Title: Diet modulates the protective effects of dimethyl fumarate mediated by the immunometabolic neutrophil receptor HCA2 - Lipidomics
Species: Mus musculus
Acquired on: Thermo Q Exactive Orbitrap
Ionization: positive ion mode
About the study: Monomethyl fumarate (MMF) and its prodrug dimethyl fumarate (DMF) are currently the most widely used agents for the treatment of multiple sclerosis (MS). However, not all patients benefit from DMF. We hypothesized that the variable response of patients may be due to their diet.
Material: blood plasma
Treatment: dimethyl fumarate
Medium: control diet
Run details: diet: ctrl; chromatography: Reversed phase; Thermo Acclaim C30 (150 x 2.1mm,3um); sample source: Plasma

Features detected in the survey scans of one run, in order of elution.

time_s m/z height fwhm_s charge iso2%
954 727.484 2.3e5 25 1 -
955 662.607 1.6e6 13 1 10
955 874.669 1.2e6 24 1 -
955 705.502 3.9e5 27 1 -
955 876.718 3.1e5 31 1 -
955 840.684 3.0e5 21 1 -
955 619.603 2.9e5 15 1 -
955 895.700 2.1e5 27 - -
957 806.570 1.7e6 7 1 -
957 640.625 1.6e6 13 1 9
957 808.623 8.9e5 15 1 -
957 548.504 4.3e5 7 - -
957 622.614 2.8e5 13 - -
957 830.605 2.2e5 9 1 -
957 768.590 1.9e5 22 1 -
959 902.700 2.0e6 18 1 -
959 833.710 1.5e6 14 1 12
959 746.606 8.3e5 20 1 -
959 804.649 7.2e5 16 1 -
959 846.706 4.7e5 11 1 -
959 677.548 3.8e5 11 1 -
959 1463.284 3.0e5 9 1 -
959 896.651 2.0e5 22 1 -
961 1027.630 1.4e6 18 1 17
961 1095.617 1.1e6 18 1 18
961 908.644 8.1e5 18 1 16
961 1163.606 6.1e5 18 1 22
961 684.650 5.7e5 13 1 -
961 855.692 5.0e5 14 1 -
961 801.624 5.0e5 12 1 -
961 924.682 4.6e5 14 1 25
961 976.631 4.3e5 16 1 -
961 1041.645 4.2e5 16 1 -
961 630.580 3.9e5 14 1 -
961 808.662 3.8e5 10 - -
961 796.623 3.5e5 14 - -
961 1231.593 3.1e5 18 1 -
961 1044.619 3.0e5 16 1 -
961 801.585 2.9e5 12 - -
961 1177.621 2.6e5 18 1 -
